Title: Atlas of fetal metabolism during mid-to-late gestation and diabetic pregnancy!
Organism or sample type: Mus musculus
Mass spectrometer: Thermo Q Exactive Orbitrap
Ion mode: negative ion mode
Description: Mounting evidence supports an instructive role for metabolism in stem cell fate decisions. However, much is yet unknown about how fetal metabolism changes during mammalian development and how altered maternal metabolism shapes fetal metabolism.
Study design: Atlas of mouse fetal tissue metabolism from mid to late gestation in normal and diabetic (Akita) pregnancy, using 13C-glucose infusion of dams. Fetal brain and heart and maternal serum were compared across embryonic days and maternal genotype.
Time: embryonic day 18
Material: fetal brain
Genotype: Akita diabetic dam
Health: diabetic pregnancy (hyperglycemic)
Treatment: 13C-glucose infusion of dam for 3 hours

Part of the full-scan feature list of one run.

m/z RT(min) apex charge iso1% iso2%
182.9550 23.34 8.0e4 - - -
96.9834 23.34 2.2e4 - - -
182.9439 23.34 1.8e4 - - -
306.0760 23.34 1.5e4 - - -
358.8797 23.40 3.5e4 - - -
124.0060 23.40 2.6e4 - - -
335.9014 23.40 2.5e4 - - -
165.9958 23.40 1.6e4 - - -
414.8747 23.40 1.6e4 - - -
96.9761 23.46 8.3e4 - - -
376.8900 23.46 1.4e4 - - -
183.0282 23.52 1.0e5 - - -
336.8978 23.52 9.3e4 1 23 -
185.0270 23.52 3.7e4 - - -
139.0057 23.52 3.5e4 - - -
184.9518 23.52 2.7e4 - - -
186.9324 23.52 2.1e4 - - -
182.9465 23.58 2.3e4 - - -
116.9331 23.58 2.3e4 - - -
398.0202 23.58 1.6e4 - - -
94.9761 23.58 1.5e4 - - -
139.9368 23.64 3.2e4 - - -
94.9553 23.64 2.0e4 - - -
137.9392 23.76 2.1e5 - - -
94.9823 23.76 1.5e4 - - -
166.0605 23.76 1.3e4 - - -
374.0431 23.76 1.3e4 - - -
182.9878 23.82 7.9e4 - - -
184.9667 23.82 5.5e4 - - -
184.9312 23.82 3.1e4 - - -
183.0276 23.88 9.8e4 - - -
182.8953 23.88 6.6e4 - - -
79.9556 23.88 2.0e4 - - -
518.8482 23.88 1.4e4 - - -
439.8748 23.94 1.4e4 - - -
182.8983 24.00 1.0e5 - - -
184.9369 24.00 5.0e4 - - -
396.0249 24.00 3.5e4 - - -
94.9543 24.00 2.7e4 - - -
94.9890 24.00 2.6e4 - - -
165.9975 24.00 1.8e4 - - -
169.0857 24.00 1.2e4 - - -
380.9047 24.06 4.2e4 - - -
440.8714 24.06 2.8e4 - - -
136.9471 24.06 2.1e4 - - -
167.0525 24.06 1.4e4 - - -
379.9083 24.12 2.0e4 - - -
166.0287 24.12 2.0e4 - - -
183.0297 24.18 9.4e4 - - -
94.9695 24.24 2.7e4 - - -
182.9353 24.36 1.0e5 - - -
182.9981 24.36 2.7e4 - - -
167.0524 24.42 1.5e4 - - -
182.9553 24.61 9.1e4 - - -
95.0036 24.61 2.2e4 - - -
166.0779 24.61 2.1e4 - - -
182.9909 24.67 1.0e5 - - -
184.9876 24.67 3.7e4 - - -
182.8963 24.73 1.0e5 - - -
184.8923 24.73 3.4e4 - - -
241.9644 24.73 2.1e4 - - -
165.9955 24.73 1.8e4 - - -
241.0714 24.73 1.2e4 - - -
85.0281 24.85 1.1e5 - - -
184.9517 24.85 2.9e4 - - -
302.9274 24.91 3.6e4 - - -
166.0760 24.91 2.4e4 - - -
182.9548 24.97 8.9e4 - - -
184.9853 24.97 2.4e4 - - -
166.0457 24.97 1.6e4 - - -
79.9556 25.03 2.4e4 - - -
184.8945 25.09 2.9e4 - - -
94.9547 25.09 1.9e4 - - -
166.1112 25.34 1.9e4 - - -
183.0262 25.39 5.1e4 - - -
167.0526 25.39 1.7e4 - - -
94.9916 25.45 4.0e4 - - -
182.9987 25.52 2.7e4 - - -
166.0596 25.52 1.6e4 - - -
169.0858 25.52 1.4e4 - - -
183.0289 25.64 1.2e5 - - -
182.9370 25.64 1.0e5 - - -
184.9861 25.75 3.2e4 - - -
182.9343 25.82 7.5e4 - - -
184.9522 25.82 2.9e4 - - -
166.0455 25.82 1.7e4 - - -
79.9556 25.87 2.7e4 - - -
182.8975 25.93 1.1e5 - - -
183.0265 25.93 7.2e4 - - -
184.9668 25.93 5.9e4 - - -
184.8917 25.93 3.4e4 - - -
165.9954 25.93 2.5e4 - - -
106.0397 25.93 1.6e4 - - -
182.9961 26.05 3.4e4 - - -
94.9916 26.05 3.3e4 - - -
182.9914 26.23 1.0e5 - - -
184.9888 26.23 3.5e4 - - -
182.9379 26.29 8.3e4 - - -
166.0779 26.29 2.5e4 - - -
167.0525 26.29 1.8e4 - - -
